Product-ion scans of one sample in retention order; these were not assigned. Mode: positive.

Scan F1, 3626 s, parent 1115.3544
peaks = [(281.0426, 0.47), (341.0955, 0.40), (355.0706, 1.00), (356.0789, 0.48), (357.0471, 0.50), (371.1645, 0.24), (429.0903, 0.53), (430.1227, 0.39), (431.0955, 0.44), (503.1507, 0.65), (504.1583, 0.28), (505.1487, 0.46), (1039.2996, 0.67), (1053.4045, 0.53)]

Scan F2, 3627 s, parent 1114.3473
peaks = [(281.1499, 0.21), (324.9266, 0.19), (341.0920, 0.37), (355.1145, 1.00), (356.1110, 0.62), (371.2093, 0.23), (429.0996, 0.50), (430.1057, 0.20), (503.2745, 0.36), (504.1355, 0.51), (1038.0490, 0.45), (1052.4355, 0.53), (1069.1458, 0.15), (1069.8268, 0.70)]

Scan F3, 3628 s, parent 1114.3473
peaks = [(267.1116, 0.05), (281.0276, 0.13), (341.0259, 0.11), (355.1221, 0.51), (371.2021, 0.06), (429.1897, 0.33), (445.3890, 0.06), (503.1273, 0.33), (577.2065, 0.05), (1012.7469, 0.03), (1037.3624, 0.15), (1051.3461, 0.12), (1068.8469, 1.00), (1069.7938, 0.13)]

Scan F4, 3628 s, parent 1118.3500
peaks = [(341.2020, 0.33), (355.0725, 0.83), (356.0927, 0.64), (357.1808, 0.93), (358.0760, 0.45), (371.1461, 0.32), (430.1283, 0.52), (431.2504, 1.00), (503.2394, 0.39), (505.1697, 0.38), (614.6425, 0.43), (632.7223, 0.51), (1041.2046, 0.99), (1055.2262, 0.58)]

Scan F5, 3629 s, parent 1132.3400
peaks = [(499.4893, 0.45), (615.2218, 0.66), (630.6364, 0.53), (645.5864, 1.00), (646.7183, 0.49), (649.3639, 0.71), (741.5396, 0.48), (809.0287, 0.56), (937.5566, 0.56), (970.8923, 0.81), (997.1443, 0.45), (1085.0276, 0.52), (1086.7344, 0.62), (1114.0728, 0.96)]

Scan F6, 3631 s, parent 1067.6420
peaks = [(731.2680, 0.02), (787.3254, 0.20), (843.3892, 0.99), (899.4510, 1.00), (955.5129, 0.79), (1011.5750, 0.13)]

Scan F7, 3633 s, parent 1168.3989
peaks = [(1013.7731, 0.04), (1068.8640, 0.22), (1069.7333, 1.00), (1070.7024, 0.21), (1095.9857, 0.02)]

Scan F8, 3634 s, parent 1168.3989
peaks = [(1012.6954, 0.05), (1067.7626, 0.11), (1068.7382, 1.00), (1069.7228, 0.15)]

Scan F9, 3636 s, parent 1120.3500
peaks = [(264.3228, 0.44), (357.1491, 0.95), (358.1268, 0.53), (505.1436, 0.38), (506.2525, 0.37), (507.2443, 0.38), (614.9023, 0.49), (615.7567, 0.69), (632.7264, 0.76), (633.6927, 0.97), (836.6379, 0.32), (957.8302, 0.57), (1043.3352, 1.00), (1057.4540, 0.70)]

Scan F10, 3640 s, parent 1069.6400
peaks = [(731.2656, 0.03), (732.2666, 0.11), (733.2720, 0.11), (787.3277, 0.08), (788.3289, 0.41), (789.3323, 0.53), (843.3914, 0.09), (844.3918, 0.61), (845.3954, 1.00), (900.4533, 0.17), (901.4575, 0.43), (956.5163, 0.05), (957.5206, 0.18)]

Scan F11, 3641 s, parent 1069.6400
peaks = [(956.6768, 0.06), (957.6696, 0.18), (1012.8704, 0.26), (1013.6984, 1.00), (1014.4763, 0.04)]

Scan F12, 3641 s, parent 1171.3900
peaks = [(836.8129, 0.11), (837.7377, 0.12), (1016.7644, 0.12), (1067.9799, 0.11), (1070.6530, 0.58), (1071.7456, 1.00), (1072.8223, 0.21), (1089.6627, 0.44), (1096.8374, 0.10), (1097.8655, 0.13), (1111.8363, 0.11), (1114.7798, 0.16), (1153.1432, 0.12), (1154.1404, 0.26)]

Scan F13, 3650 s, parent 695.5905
peaks = [(309.3116, 0.12), (311.3502, 0.13), (439.4974, 0.12), (552.5508, 0.11), (571.6099, 0.55), (597.5696, 0.22), (614.9124, 0.12), (632.7272, 0.18), (637.6979, 0.12), (639.6315, 0.25), (649.9002, 0.13), (650.6626, 0.52), (677.5887, 1.00), (678.6932, 0.21)]

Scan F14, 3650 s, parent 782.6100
peaks = [(146.9810, 0.10), (184.0722, 1.00), (337.2720, 0.03), (363.2875, 0.14), (390.3066, 0.05), (391.3187, 0.44), (392.2904, 0.09), (393.3337, 0.07), (419.3497, 0.07), (420.3219, 0.03), (577.5146, 0.04), (599.4959, 0.10), (641.5836, 0.11), (723.4747, 0.05)]

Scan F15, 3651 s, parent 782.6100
peaks = [(184.0452, 0.11), (363.3398, 0.06), (364.2950, 0.09), (390.3416, 0.11), (391.3543, 0.26), (392.3231, 0.62), (393.3360, 0.11), (420.3609, 0.25), (421.3298, 0.06), (599.5717, 0.06), (641.6742, 1.00), (722.6785, 0.11), (723.5767, 0.38), (764.6967, 0.18)]

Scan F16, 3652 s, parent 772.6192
peaks = [(184.0015, 1.00), (515.4766, 0.03), (532.4115, 0.07), (630.7164, 0.02), (631.6560, 0.63), (712.8669, 0.05), (713.5925, 0.06), (729.5851, 0.06), (753.9132, 0.03), (754.8224, 0.07)]

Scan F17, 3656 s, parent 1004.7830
peaks = [(623.6075, 0.20), (624.6044, 1.00), (625.5895, 0.97), (695.6518, 0.13), (723.6310, 0.40), (810.7798, 0.13), (923.9331, 0.15), (941.9480, 0.24), (944.7864, 0.11), (945.4752, 0.12), (946.8043, 0.13), (959.9741, 0.20), (973.2157, 0.13), (986.8840, 0.39)]

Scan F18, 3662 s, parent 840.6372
peaks = [(183.9866, 0.42), (525.5165, 0.02), (654.6594, 0.04), (655.6268, 1.00), (656.6332, 0.03), (779.6691, 0.03), (780.6835, 0.15), (781.6213, 0.05), (782.7754, 0.02), (793.6832, 0.02), (810.9563, 0.05), (821.7659, 0.02), (822.8513, 0.03)]

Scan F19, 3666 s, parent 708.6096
peaks = [(119.0053, 0.02), (179.0818, 0.02), (184.0721, 0.36), (185.0759, 0.08), (186.0778, 0.03), (253.0319, 0.02), (289.0911, 0.02), (358.1269, 0.02), (439.2012, 0.04), (495.2629, 0.52), (551.3248, 1.00), (600.1301, 0.02), (607.3874, 0.65), (663.4471, 0.14)]

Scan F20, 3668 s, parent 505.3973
peaks = [(281.1343, 0.09), (283.0261, 0.14), (343.1546, 0.08), (429.3807, 0.11), (442.4272, 0.13), (445.4514, 0.13), (446.7455, 0.08), (447.6956, 0.07), (459.4450, 0.20), (460.3478, 0.24), (461.5020, 0.07), (469.4813, 0.07), (487.5023, 1.00), (488.4444, 0.19)]

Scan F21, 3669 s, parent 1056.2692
peaks = [(267.0224, 0.35), (281.0443, 0.38), (341.0266, 0.46), (355.0674, 1.00), (356.0891, 0.33), (357.0899, 0.34), (371.1014, 0.75), (372.1394, 0.34), (373.1988, 0.38), (429.0907, 0.51), (430.1047, 0.35), (445.1390, 0.53), (446.1025, 0.33), (447.1068, 0.39)]

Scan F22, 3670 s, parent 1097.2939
peaks = [(463.3764, 0.15), (477.4498, 0.15), (492.2912, 0.15), (561.7236, 0.15), (814.7217, 0.17), (837.3441, 0.25), (844.9017, 0.24), (962.3992, 0.16), (1033.5789, 0.14), (1062.0122, 0.32), (1068.0807, 0.26), (1072.2303, 0.21), (1080.0063, 0.94), (1081.1333, 1.00)]

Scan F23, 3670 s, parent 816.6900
peaks = [(124.9993, 0.04), (184.0724, 1.00), (185.0760, 0.29), (186.0768, 0.17)]

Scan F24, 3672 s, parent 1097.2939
peaks = [(515.3037, 0.26), (670.6910, 0.27), (807.1442, 0.21), (836.0217, 0.26), (1024.0211, 0.31), (1035.0055, 0.35), (1036.7045, 0.25), (1038.2662, 0.25), (1040.6335, 0.38), (1050.7799, 0.26), (1061.5909, 0.27), (1067.7766, 0.35), (1079.0828, 1.00), (1080.0166, 0.78)]

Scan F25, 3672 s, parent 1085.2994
peaks = [(281.0984, 0.31), (341.0761, 0.34), (355.0536, 0.72), (356.0808, 0.35), (371.2190, 1.00), (372.0950, 0.62), (429.1167, 0.53), (433.4308, 0.32), (445.1503, 0.53), (446.1537, 0.58), (601.5785, 0.47), (747.6742, 0.35), (1066.9736, 0.56), (1068.0088, 0.47)]

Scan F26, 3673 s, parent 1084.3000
peaks = [(266.9349, 0.19), (281.0357, 0.34), (341.1177, 0.34), (355.0333, 1.00), (371.2269, 0.45), (429.2141, 0.52), (445.1996, 0.49), (519.0205, 0.15), (599.5654, 0.14), (600.5331, 0.18), (628.6390, 0.25), (1026.0985, 0.19), (1028.6907, 0.18), (1066.2170, 0.59)]

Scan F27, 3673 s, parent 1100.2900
peaks = [(385.1978, 0.21), (551.4312, 0.21), (834.6945, 0.18), (900.0852, 0.23), (941.8948, 0.24), (983.0930, 0.20), (1011.9912, 0.19), (1039.9548, 0.45), (1040.8239, 0.27), (1042.0569, 0.30), (1057.0480, 0.19), (1065.0397, 0.40), (1082.0408, 1.00), (1083.1904, 0.51)]

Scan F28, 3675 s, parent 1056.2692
peaks = [(267.0684, 0.28), (281.0866, 0.27), (282.0373, 0.22), (341.0740, 0.62), (355.0920, 1.00), (356.2045, 0.50), (371.0963, 0.86), (372.1700, 0.28), (429.1714, 0.52), (430.1770, 0.22), (445.2000, 0.70), (446.2452, 0.57), (519.2345, 0.26), (520.2009, 0.37)]

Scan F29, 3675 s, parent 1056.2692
peaks = [(251.0439, 0.09), (266.9488, 0.27), (281.0081, 0.34), (297.0936, 0.04), (325.0513, 0.12), (341.0906, 0.39), (355.0862, 1.00), (371.0637, 0.88), (415.1383, 0.05), (429.0995, 0.53), (445.0629, 0.70), (503.2393, 0.22), (519.2072, 0.18), (1038.2617, 0.05)]

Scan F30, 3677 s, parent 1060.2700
peaks = [(283.0942, 0.53), (341.0833, 0.47), (355.0459, 0.49), (356.1194, 0.87), (357.0782, 0.92), (371.0923, 0.82), (372.1740, 1.00), (373.1159, 0.55), (374.2813, 0.53), (431.0939, 0.50), (446.2316, 0.51), (447.2007, 0.77), (578.6786, 0.64), (1041.9191, 0.59)]

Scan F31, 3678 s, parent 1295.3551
peaks = [(282.0798, 0.14), (371.2279, 0.12), (429.1649, 0.14), (431.2008, 0.25), (577.0922, 0.13), (578.3508, 0.13), (614.8971, 0.17), (836.0652, 0.16), (945.0160, 0.16), (1049.0143, 0.13), (1261.3673, 1.00), (1262.3910, 0.16), (1278.1790, 0.19), (1295.3373, 0.22)]

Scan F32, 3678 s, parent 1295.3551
peaks = [(355.2254, 0.17), (429.2107, 0.15), (431.0204, 0.08), (446.3268, 0.08), (527.5978, 0.10), (784.4462, 0.12), (837.7719, 0.21), (1042.8102, 0.14), (1049.8169, 0.19), (1105.9926, 0.07), (1193.1421, 0.08), (1251.3546, 0.11), (1260.0985, 1.00), (1278.3333, 0.09)]

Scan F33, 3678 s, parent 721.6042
peaks = [(124.9994, 0.03), (184.0722, 1.00), (185.0758, 0.14)]

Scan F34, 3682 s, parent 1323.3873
peaks = [(265.9630, 0.21), (341.0415, 0.25), (355.1792, 0.84), (356.1607, 0.52), (357.2551, 0.59), (429.2063, 0.56), (430.2977, 0.82), (445.8510, 0.52), (503.1346, 1.00), (504.1581, 0.45), (578.1041, 0.22), (1023.2789, 0.32), (1260.4625, 0.75), (1261.5037, 0.62)]

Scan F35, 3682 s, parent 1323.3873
peaks = [(281.2922, 0.19), (325.1849, 0.20), (341.1330, 0.32), (355.1476, 1.00), (356.1480, 0.21), (429.1660, 0.61), (430.2751, 0.58), (446.1069, 0.11), (503.1409, 0.21), (504.3137, 0.28), (651.2677, 0.12), (948.4315, 0.12), (1259.8091, 0.70), (1260.4606, 0.52)]

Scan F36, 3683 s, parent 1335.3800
peaks = [(436.2110, 0.28), (623.5302, 1.00), (714.4060, 0.32), (809.5973, 0.45), (847.1837, 0.35), (917.5277, 0.24), (969.7001, 0.41), (976.1047, 0.23), (1173.7137, 0.52), (1234.4666, 0.37), (1238.5105, 0.29), (1276.0476, 0.36), (1291.4910, 0.85), (1318.6307, 0.23)]

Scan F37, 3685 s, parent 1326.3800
peaks = [(281.1186, 0.14), (281.9692, 0.25), (342.0306, 0.20), (343.0298, 0.14), (355.0331, 0.37), (357.1773, 0.14), (371.0507, 0.15), (430.0822, 0.17), (431.0992, 0.19), (505.2763, 0.28), (506.4608, 0.17), (1197.8678, 0.15), (1263.1696, 1.00), (1309.2603, 0.13)]

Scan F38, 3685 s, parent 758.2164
peaks = [(149.0442, 0.85), (167.0546, 0.20), (184.0724, 0.52), (221.0834, 0.42), (225.0419, 0.41), (239.0939, 0.23), (281.0500, 0.71), (285.0085, 0.27), (299.0606, 1.00), (341.0165, 0.44), (344.9749, 0.38), (355.0685, 0.22), (359.0273, 0.67), (415.0349, 0.23)]

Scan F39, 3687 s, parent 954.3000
peaks = [(110.1333, 0.04), (237.0776, 1.00), (238.0786, 0.18), (239.0748, 0.14), (247.7274, 0.05), (304.3635, 0.04), (311.0958, 0.08), (365.0019, 0.05), (443.2133, 0.04), (531.8086, 0.05), (648.6721, 0.05), (738.9124, 0.05)]

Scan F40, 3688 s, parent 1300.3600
peaks = [(1264.7067, 1.00)]

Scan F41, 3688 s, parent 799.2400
peaks = [(184.0405, 1.00), (185.0683, 0.03), (571.5461, 0.05), (615.6965, 0.04), (657.6404, 0.20), (658.7188, 0.10), (739.5398, 0.26), (740.6539, 0.11), (741.7673, 0.02), (755.6039, 0.11), (756.6016, 0.06), (780.7952, 0.04), (781.7499, 0.19)]

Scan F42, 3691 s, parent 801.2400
peaks = [(183.9850, 0.79), (185.0631, 0.07), (186.0154, 0.04), (572.5447, 0.04), (629.4640, 0.03), (638.8580, 0.06), (659.6099, 1.00), (660.6398, 0.73), (741.6500, 0.11), (742.5914, 0.05), (757.6339, 0.12), (758.5721, 0.05), (782.8370, 0.21), (783.8376, 0.13)]

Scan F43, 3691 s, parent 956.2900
peaks = [(237.0778, 0.35), (238.0775, 0.14), (239.0754, 0.19), (262.1561, 0.05), (408.1669, 0.06), (415.3456, 0.05), (435.6709, 0.05), (482.7359, 0.05), (530.4689, 0.05), (556.1046, 0.05), (843.3896, 0.13), (844.3915, 0.19), (899.4510, 0.82), (900.4534, 1.00)]

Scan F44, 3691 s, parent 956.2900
peaks = [(237.0826, 0.06), (238.1974, 0.02), (239.1069, 0.05), (685.3966, 0.03), (899.5717, 0.31), (900.5850, 0.38), (907.2347, 1.00)]

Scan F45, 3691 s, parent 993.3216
peaks = [(493.4552, 1.00), (494.3615, 0.31), (603.7279, 0.13), (615.5838, 0.23), (797.8184, 0.22), (829.7571, 0.48), (897.6664, 0.40), (917.6847, 0.12), (929.7106, 0.11), (934.0570, 0.17), (960.8467, 0.13), (974.9517, 0.18), (975.9126, 0.54), (976.9153, 0.12)]

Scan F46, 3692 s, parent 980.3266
peaks = [(281.0904, 0.22), (314.2680, 0.09), (355.2258, 0.10), (429.2773, 0.12), (503.2329, 0.21), (599.6578, 0.39), (600.6276, 1.00), (609.6088, 0.09), (836.6672, 0.13), (903.2068, 0.51), (943.9037, 0.11), (944.8242, 0.11), (961.9686, 0.37), (962.9207, 0.29)]

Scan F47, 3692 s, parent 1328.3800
peaks = [(342.0774, 0.14), (343.0385, 0.17), (356.1940, 0.22), (357.1550, 0.26), (358.1264, 0.16), (429.2681, 0.13), (431.0952, 0.38), (504.2977, 0.12), (650.9042, 0.22), (1108.7787, 0.15), (1251.2500, 0.13), (1265.2103, 1.00), (1266.0486, 0.22), (1271.1187, 0.19)]

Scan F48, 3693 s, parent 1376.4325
peaks = [(768.3685, 0.17), (1013.1003, 0.09), (1089.8191, 0.29), (1096.9984, 0.48), (1308.6227, 0.70), (1315.5198, 0.54), (1318.9998, 1.00)]

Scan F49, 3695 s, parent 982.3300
peaks = [(281.2408, 0.11), (445.2649, 0.10), (577.4409, 0.09), (580.1874, 0.09), (766.8488, 0.10), (835.8386, 1.00), (836.7632, 0.73), (895.7131, 0.10), (905.3187, 0.39), (919.0874, 0.10), (921.8831, 0.10), (950.7478, 0.12), (964.0598, 0.19), (965.1792, 0.20)]

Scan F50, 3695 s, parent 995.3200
peaks = [(389.2997, 0.65), (494.3882, 0.30), (545.6043, 0.30), (592.3934, 0.25), (605.7911, 0.41), (756.8314, 0.42), (809.8323, 0.37), (832.3107, 0.40), (836.2625, 0.33), (895.8378, 0.34), (907.0292, 0.28), (936.0200, 0.33), (977.1315, 0.69), (977.9080, 1.00)]

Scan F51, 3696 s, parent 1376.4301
peaks = [(793.5370, 0.49), (814.3137, 0.73), (1010.8195, 0.24), (1120.8231, 0.11), (1171.9945, 0.55), (1174.0861, 0.35), (1245.9951, 0.38), (1253.1052, 0.64), (1308.2070, 0.30), (1316.7295, 1.00), (1358.7156, 0.19)]

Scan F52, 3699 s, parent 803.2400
peaks = [(183.9825, 1.00), (184.9806, 0.06), (442.4118, 0.03), (661.7205, 0.16), (662.6692, 0.03), (678.7617, 0.07), (679.7383, 0.11), (743.5305, 0.08), (744.6794, 0.07), (759.5573, 0.41), (760.5303, 0.22), (771.6290, 0.03), (784.8939, 0.06), (785.7909, 0.05)]

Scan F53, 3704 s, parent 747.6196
peaks = [(183.9665, 1.00), (184.9322, 0.03), (364.2345, 0.26), (385.2704, 0.10), (605.6379, 0.03), (607.5912, 0.19), (624.6785, 0.02), (703.7563, 0.04), (705.6693, 0.02), (730.5845, 0.09)]

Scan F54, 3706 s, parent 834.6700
peaks = [(446.4110, 0.12), (649.5891, 0.12), (652.7325, 0.06), (747.5525, 0.11), (774.7036, 0.26), (775.6791, 0.23), (776.6880, 1.00)]

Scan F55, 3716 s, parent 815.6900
peaks = [(184.0116, 1.00), (184.9837, 0.12), (186.0048, 0.03), (796.7615, 0.07), (797.7489, 0.17)]

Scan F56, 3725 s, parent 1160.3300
peaks = [(266.9110, 0.07), (281.0495, 0.26), (341.0707, 0.18), (355.0346, 0.62), (371.0596, 0.11), (429.1670, 0.80), (503.2070, 0.23), (1095.1588, 0.08), (1100.3359, 0.11), (1110.4822, 0.25), (1111.3871, 1.00), (1125.3253, 0.35), (1141.9337, 0.16), (1143.0360, 0.08)]

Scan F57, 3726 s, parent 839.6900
peaks = [(183.9907, 0.21), (653.6383, 0.02), (654.6172, 0.15), (655.7244, 0.05), (698.6411, 0.16), (762.5901, 0.02), (778.7035, 0.10), (779.6664, 1.00), (780.6499, 0.35), (792.7195, 0.04), (821.7551, 0.07)]

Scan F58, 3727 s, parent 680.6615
peaks = [(263.3034, 0.08), (311.2743, 0.08), (381.3757, 0.15), (383.3479, 0.89), (407.3734, 0.87), (409.4198, 0.22), (575.5765, 1.00), (604.8131, 0.07), (617.7042, 0.14), (622.6738, 0.14), (624.5173, 0.16), (635.5911, 0.10), (662.6488, 0.88), (663.6140, 0.28)]

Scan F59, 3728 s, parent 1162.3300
peaks = [(281.0720, 0.14), (341.0903, 0.13), (355.0429, 0.36), (356.0474, 0.13), (357.1163, 0.17), (429.0939, 0.41), (430.0663, 0.16), (431.0611, 0.22), (503.1938, 0.13), (504.1979, 0.09), (505.1950, 0.09), (1113.2911, 1.00), (1126.7815, 0.11), (1127.4774, 0.39)]

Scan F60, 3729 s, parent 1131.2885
peaks = [(341.0741, 0.47), (342.0281, 0.39), (355.0966, 1.00), (356.0804, 0.66), (357.0651, 0.41), (371.1546, 0.95), (372.1869, 0.57), (429.2224, 0.50), (431.1450, 0.42), (445.0917, 0.47), (446.2257, 0.53), (447.1980, 0.61), (1114.0840, 0.69), (1114.8970, 0.38)]

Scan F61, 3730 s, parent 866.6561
peaks = [(184.0141, 1.00), (524.4786, 0.03), (586.5444, 0.04), (611.5741, 0.08), (612.5173, 0.05), (681.6915, 0.33), (725.7585, 0.07), (779.6104, 0.04), (784.6949, 0.07), (806.7136, 0.04), (807.6748, 0.05), (808.6903, 0.06), (847.9061, 0.03), (848.7814, 0.06)]

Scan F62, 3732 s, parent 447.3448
peaks = [(85.1167, 0.18), (99.1263, 0.15), (141.1085, 0.77), (149.0024, 0.07), (289.1140, 1.00), (289.7786, 0.04), (307.2075, 0.38), (431.2013, 0.04)]

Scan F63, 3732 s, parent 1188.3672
peaks = [(267.0918, 0.15), (281.0956, 0.33), (341.0235, 0.32), (341.9846, 0.17), (355.1123, 0.65), (356.0758, 0.36), (371.1295, 0.12), (429.1495, 1.00), (430.1466, 0.64), (445.2096, 0.13), (503.3060, 0.20), (504.2479, 0.19), (1112.3196, 0.46), (1126.4690, 0.42)]

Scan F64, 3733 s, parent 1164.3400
peaks = [(355.0791, 0.38), (357.1189, 0.26), (429.1496, 0.15), (430.0923, 0.25), (431.1641, 0.14), (432.1460, 0.09), (433.0623, 0.10), (503.2596, 0.10), (504.1001, 0.08), (505.1819, 0.08), (1114.1862, 0.09), (1114.8057, 0.08), (1115.4106, 1.00), (1129.4557, 0.44)]

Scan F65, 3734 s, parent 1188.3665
peaks = [(267.1018, 0.11), (281.0566, 0.26), (341.0547, 0.34), (355.0625, 0.94), (371.1450, 0.13), (415.0988, 0.09), (429.1053, 1.00), (445.2046, 0.27), (503.1424, 0.32), (519.2051, 0.08), (577.2845, 0.11), (1109.8080, 0.07), (1111.3948, 0.57), (1125.3374, 0.35)]

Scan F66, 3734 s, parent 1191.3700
peaks = [(281.0735, 0.26), (342.0672, 0.42), (355.0152, 0.66), (356.1118, 0.80), (357.1771, 0.63), (429.1115, 0.74), (430.1903, 0.96), (431.1313, 1.00), (447.2230, 0.26), (505.1167, 0.38), (1098.3673, 0.31), (1113.5712, 0.36), (1114.3795, 0.56), (1128.4866, 0.78)]

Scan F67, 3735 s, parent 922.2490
peaks = [(206.9579, 0.10), (236.9915, 1.00), (311.0604, 0.12), (340.9792, 0.07), (355.0622, 0.09), (371.1073, 0.14), (385.1733, 0.08), (429.1667, 0.10), (445.1042, 0.09), (459.1765, 0.05), (503.1242, 0.05), (519.1587, 0.04), (533.0691, 0.05), (607.2124, 0.07)]

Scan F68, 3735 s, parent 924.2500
peaks = [(207.1473, 0.11), (237.0409, 1.00), (238.0211, 0.29), (239.0700, 0.26), (311.1013, 0.14), (313.2067, 0.08), (341.9569, 0.08), (343.0330, 0.08), (355.1956, 0.14), (371.1769, 0.09), (429.1419, 0.09), (431.0661, 0.11), (447.2523, 0.07), (459.1692, 0.07)]

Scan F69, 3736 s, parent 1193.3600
peaks = [(267.0002, 0.37), (343.0947, 0.30), (355.0583, 0.24), (356.1639, 0.28), (357.0414, 0.36), (429.2091, 0.60), (430.1383, 0.81), (431.1420, 1.00), (503.1959, 0.29), (505.1767, 0.27), (628.4934, 0.22), (1116.1823, 0.42), (1130.6805, 0.34), (1176.1536, 0.22)]

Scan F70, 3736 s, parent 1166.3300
peaks = [(90.0332, 0.90), (91.0123, 0.86), (117.0609, 0.79), (123.8874, 0.81), (155.0287, 0.76), (244.7982, 0.80), (304.3446, 0.80), (379.3097, 0.80), (449.2173, 0.93), (482.0346, 0.78), (583.8597, 0.79), (622.5574, 0.84), (971.5211, 0.86), (1127.3293, 1.00)]

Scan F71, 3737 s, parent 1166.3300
peaks = [(357.1347, 0.25), (431.0759, 0.36), (432.1233, 0.22), (1116.7207, 0.66), (1117.4302, 1.00), (1131.4259, 0.50)]

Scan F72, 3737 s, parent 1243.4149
peaks = [(371.8155, 0.79), (614.1769, 0.71), (725.7258, 0.57), (859.8007, 0.77), (928.1875, 0.64), (991.7910, 0.75), (1007.8738, 0.60), (1056.6791, 0.35), (1181.1437, 0.49), (1184.1877, 0.53), (1185.1697, 0.16), (1215.6497, 0.68), (1226.2960, 1.00)]

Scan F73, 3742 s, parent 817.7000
peaks = [(183.9912, 1.00), (184.9574, 0.18), (185.9697, 0.05), (757.6577, 0.03), (758.6859, 0.03), (798.7711, 0.09), (799.7898, 0.09)]

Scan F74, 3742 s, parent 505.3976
peaks = [(221.0534, 0.10), (281.0167, 0.70), (282.0728, 0.25), (283.0203, 0.95), (343.0886, 0.12), (347.3591, 0.08), (415.1691, 0.10), (417.0507, 0.45), (447.4004, 0.10), (460.3713, 0.32), (469.5385, 0.15), (487.5215, 1.00), (488.4451, 0.22), (496.7530, 0.11)]

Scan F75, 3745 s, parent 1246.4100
peaks = [(380.4388, 0.27), (799.4199, 0.35), (824.7339, 0.27), (868.7435, 0.43), (984.1055, 0.32), (997.8866, 0.27), (1020.5602, 0.46), (1028.9117, 0.27), (1050.1635, 0.30), (1062.9078, 0.40), (1186.1597, 0.92), (1201.4226, 0.42), (1228.2113, 1.00), (1229.1732, 0.37)]

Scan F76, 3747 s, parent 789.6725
peaks = [(184.0202, 1.00), (184.9804, 0.16), (186.0862, 0.04), (605.6244, 0.19), (649.6653, 0.09), (747.5615, 0.07), (771.7673, 0.04), (772.7285, 0.09)]

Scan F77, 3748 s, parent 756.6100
peaks = [(293.2171, 0.06), (311.2417, 0.12), (367.3370, 0.04), (390.3263, 0.12), (392.2975, 0.07), (411.3875, 1.00), (420.3407, 0.06), (483.3914, 0.14), (573.5606, 0.12), (623.5649, 0.15), (696.7664, 0.04), (697.5946, 0.82), (738.7045, 0.06), (739.6797, 0.21)]

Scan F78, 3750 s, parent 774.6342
peaks = [(184.0061, 1.00), (184.9829, 0.02), (385.2958, 0.02), (390.2664, 0.08), (518.3905, 0.49), (536.4095, 0.35), (551.5255, 0.27), (633.6334, 0.95), (650.6443, 0.07), (676.6112, 0.02), (714.6810, 0.02), (731.5901, 0.16), (756.5690, 0.14)]

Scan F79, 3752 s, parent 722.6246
peaks = [(100.1115, 0.03), (184.0723, 1.00), (185.0760, 0.25), (186.0766, 0.14), (421.3303, 0.02), (422.3327, 0.03), (423.3433, 0.03), (424.3489, 0.03), (425.3419, 0.02), (503.1857, 0.02), (598.5524, 0.06), (603.5234, 0.03)]

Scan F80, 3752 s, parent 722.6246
peaks = [(184.0282, 0.49), (185.0084, 0.18), (364.4276, 0.31), (422.4754, 0.21), (423.4368, 0.20), (424.4140, 0.20), (425.4399, 0.17), (589.6672, 0.15), (598.6294, 0.40), (603.6586, 0.48), (659.7999, 0.20), (677.5623, 0.35), (704.7106, 0.54), (705.6123, 1.00)]

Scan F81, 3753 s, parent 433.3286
peaks = [(99.0745, 0.15), (127.0657, 0.56), (141.0807, 0.63), (148.9333, 0.21), (275.0567, 1.00), (289.0663, 0.90), (293.0860, 0.28), (307.1534, 0.28), (318.9029, 0.06), (320.8967, 0.39), (322.9156, 0.29), (415.4569, 0.16), (416.3231, 0.08), (424.8018, 0.08)]

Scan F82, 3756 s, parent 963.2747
peaks = [(361.3729, 0.02), (504.4918, 0.03), (522.6282, 0.09), (583.5341, 0.05), (602.5078, 1.00), (603.5259, 0.21), (681.5807, 0.02), (900.0035, 0.04), (903.7587, 0.02), (926.8593, 0.03), (927.9626, 0.02), (944.8280, 0.43), (945.8130, 0.37)]

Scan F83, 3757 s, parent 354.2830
peaks = [(103.0851, 1.00), (175.0758, 0.74), (337.2752, 0.30)]

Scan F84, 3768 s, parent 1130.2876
peaks = [(267.0003, 0.36), (281.0880, 0.38), (340.9739, 0.51), (342.0215, 0.34), (355.0424, 0.90), (356.0657, 0.44), (371.0995, 1.00), (372.1379, 0.40), (429.0549, 0.62), (430.1227, 0.32), (445.1616, 0.87), (446.1400, 0.55), (1029.7294, 0.22), (1085.8064, 0.24)]

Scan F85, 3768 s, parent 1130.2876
peaks = [(250.9628, 0.14), (267.0001, 0.28), (281.0637, 0.32), (324.9372, 0.20), (340.9823, 0.46), (355.0186, 0.99), (371.0819, 0.99), (429.0977, 0.64), (445.0982, 1.00), (503.2203, 0.16), (519.1901, 0.22), (972.6066, 0.15), (1028.6378, 0.36), (1084.6860, 0.33)]

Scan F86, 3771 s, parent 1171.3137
peaks = [(518.6873, 0.10), (607.9213, 0.11), (774.0740, 0.14), (809.8054, 0.08), (899.6813, 0.11), (920.0122, 0.12), (995.1201, 0.07), (1018.2076, 0.10), (1111.8397, 0.22), (1113.0328, 0.10), (1126.9725, 1.00), (1128.0157, 0.29), (1154.1333, 0.27), (1155.0526, 0.37)]

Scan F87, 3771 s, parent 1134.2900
peaks = [(341.0540, 0.37), (343.0903, 0.44), (355.2086, 1.00), (356.1631, 0.87), (357.1595, 0.68), (371.2019, 0.60), (372.2001, 0.50), (373.1492, 0.67), (429.1072, 0.38), (430.1949, 0.54), (431.2283, 0.90), (445.2618, 0.54), (446.2167, 0.50), (447.2121, 0.76)]

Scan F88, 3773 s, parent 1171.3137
peaks = [(565.3585, 0.02), (625.5078, 0.02), (636.5131, 0.02), (737.2926, 0.02), (810.7869, 0.03), (948.7639, 0.02), (1087.0886, 0.02), (1110.8439, 0.04), (1124.6495, 0.06), (1125.8593, 1.00), (1126.8970, 0.17), (1153.2050, 0.08), (1154.1292, 0.04)]

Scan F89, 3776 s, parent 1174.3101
peaks = [(567.2686, 0.27), (576.6494, 0.29), (639.7523, 0.29), (793.7628, 0.29), (839.9427, 0.29), (887.8140, 0.27), (915.1112, 0.39), (985.2185, 0.28), (1011.8907, 0.35), (1111.1866, 0.45), (1115.2924, 0.57), (1155.8843, 1.00), (1157.0475, 0.49), (1158.0364, 0.41)]

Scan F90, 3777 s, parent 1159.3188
peaks = [(267.0598, 0.57), (341.1396, 0.62), (355.1443, 1.00), (356.1569, 0.51), (371.1323, 0.78), (372.2208, 0.47), (385.2307, 0.35), (445.2233, 0.44), (446.2119, 0.35), (836.1262, 0.52), (931.8453, 0.40), (997.9097, 0.56), (1099.0249, 0.46), (1141.3268, 0.57)]

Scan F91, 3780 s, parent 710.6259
peaks = [(311.3857, 0.05), (437.5002, 0.05), (438.4404, 0.10), (439.4813, 0.10), (549.5483, 0.09), (577.6508, 0.08), (586.6752, 0.04), (609.5308, 0.06), (647.5996, 0.06), (664.5868, 0.13), (665.5112, 1.00), (666.3691, 0.06), (692.7402, 0.08), (693.7252, 0.05)]

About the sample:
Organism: Mus musculus
Mass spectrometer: LTQ Orbitrap Velos
Time: 2 days
Material: lung
Method: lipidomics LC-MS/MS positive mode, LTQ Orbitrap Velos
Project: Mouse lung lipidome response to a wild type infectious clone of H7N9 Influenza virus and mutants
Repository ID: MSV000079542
